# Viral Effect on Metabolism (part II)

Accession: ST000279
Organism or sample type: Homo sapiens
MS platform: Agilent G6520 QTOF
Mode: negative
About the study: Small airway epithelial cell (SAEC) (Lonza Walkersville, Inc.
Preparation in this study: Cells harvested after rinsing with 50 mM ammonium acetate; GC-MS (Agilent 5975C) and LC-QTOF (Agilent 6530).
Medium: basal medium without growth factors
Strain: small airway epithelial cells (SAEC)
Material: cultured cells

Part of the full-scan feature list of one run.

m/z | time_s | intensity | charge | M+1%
418.249 | 1265 | 8.3e2 | - | -
263.038 | 1266 | 1.1e3 | - | -
254.902 | 1266 | 1.0e3 | - | -
499.272 | 1266 | 7.7e2 | - | -
448.269 | 1267 | 1.2e3 | - | -
325.023 | 1267 | 8.4e2 | - | -
380.903 | 1267 | 7.9e2 | - | -
463.289 | 1268 | 1.3e3 | - | -
489.278 | 1268 | 1.0e3 | - | -
274.880 | 1268 | 8.2e2 | - | -
276.222 | 1269 | 1.5e3 | - | -
521.983 | 1269 | 8.8e2 | - | -
132.996 | 1269 | 8.1e2 | - | -
419.272 | 1270 | 8.3e2 | - | -
370.869 | 1270 | 7.5e2 | - | -
364.238 | 1271 | 1.4e3 | - | -
583.335 | 1272 | 1.0e3 | - | -
565.322 | 1272 | 8.3e2 | - | -
278.154 | 1272 | 7.5e2 | - | -
414.250 | 1272 | 7.5e2 | - | -
599.379 | 1273 | 1.5e3 | - | -
582.369 | 1273 | 1.4e3 | - | -
359.201 | 1273 | 8.6e2 | - | -
214.914 | 1274 | 1.3e3 | - | -
235.180 | 1274 | 9.4e2 | - | -
293.890 | 1274 | 8.6e2 | - | -
609.350 | 1276 | 1.5e3 | - | -
275.104 | 1276 | 9.2e2 | - | -
475.305 | 1276 | 9.1e2 | - | -
404.231 | 1277 | 9.4e2 | - | -
112.986 | 1277 | 8.6e2 | - | -
409.280 | 1278 | 9.4e2 | - | -
304.170 | 1278 | 8.7e2 | - | -
188.937 | 1278 | 8.0e2 | - | -
192.068 | 1279 | 8.6e2 | - | -
254.907 | 1279 | 7.9e2 | - | -
196.993 | 1280 | 9.4e2 | - | -
291.215 | 1280 | 8.5e2 | - | -
168.965 | 1280 | 8.0e2 | - | -
167.026 | 1282 | 1.5e3 | - | -
477.331 | 1283 | 8.4e2 | - | -
253.070 | 1285 | 1.0e3 | - | -
195.033 | 1286 | 9.7e2 | - | -
417.265 | 1286 | 7.5e2 | - | -
249.023 | 1287 | 1.6e3 | - | -
186.978 | 1288 | 1.6e3 | - | -
365.239 | 1288 | 1.0e3 | - | -
337.233 | 1288 | 9.2e2 | - | -
173.077 | 1290 | 9.3e2 | - | -
254.904 | 1291 | 9.1e2 | - | -
115.077 | 1292 | 9.7e2 | - | -
418.253 | 1292 | 7.7e2 | - | -
450.312 | 1294 | 1.4e3 | - | -
592.331 | 1294 | 8.7e2 | - | -
214.912 | 1295 | 1.3e3 | - | -
352.856 | 1295 | 1.3e3 | - | -
419.273 | 1295 | 9.2e2 | - | -
199.170 | 1295 | 8.2e2 | - | -
306.075 | 1295 | 7.4e2 | - | -
209.067 | 1296 | 1.2e3 | - | -
380.902 | 1296 | 9.8e2 | - | -
297.201 | 1296 | 8.9e2 | - | -
297.030 | 1298 | 9.2e2 | - | -
450.316 | 1299 | 1.5e3 | - | -
270.884 | 1299 | 1.2e3 | - | -
489.289 | 1299 | 7.6e2 | - | -
477.330 | 1300 | 7.9e2 | - | -
176.976 | 1300 | 7.6e2 | - | -
409.281 | 1300 | 7.6e2 | - | -
270.880 | 1301 | 1.2e3 | - | -
354.854 | 1301 | 7.8e2 | - | -
288.912 | 1302 | 1.2e3 | - | -
260.919 | 1302 | 1.1e3 | - | -
197.036 | 1303 | 1.0e3 | - | -
337.232 | 1304 | 7.8e2 | - | -
255.022 | 1304 | 7.8e2 | - | -
276.221 | 1305 | 1.3e3 | - | -
227.201 | 1305 | 1.1e3 | - | -
365.238 | 1305 | 8.8e2 | - | -
263.036 | 1306 | 1.1e3 | - | -
191.019 | 1306 | 7.5e2 | - | -
583.340 | 1307 | 1.1e3 | - | -
192.070 | 1307 | 9.0e2 | - | -
418.250 | 1307 | 9.0e2 | - | -
591.340 | 1307 | 8.3e2 | - | -
175.162 | 1308 | 1.1e3 | - | -
304.169 | 1309 | 9.7e2 | - | -
375.182 | 1309 | 8.3e2 | - | -
610.345 | 1309 | 7.4e2 | - | -
167.024 | 1311 | 1.4e3 | - | -
123.035 | 1311 | 1.1e3 | - | -
312.983 | 1311 | 9.9e2 | - | -
599.377 | 1312 | 1.1e3 | - | -
417.271 | 1312 | 8.8e2 | - | -
176.975 | 1312 | 8.2e2 | - | -
345.010 | 1313 | 8.7e2 | - | -
347.211 | 1313 | 8.3e2 | - | -
288.910 | 1315 | 1.3e3 | - | -
197.038 | 1317 | 9.5e2 | - | -
294.889 | 1318 | 1.1e3 | - | -
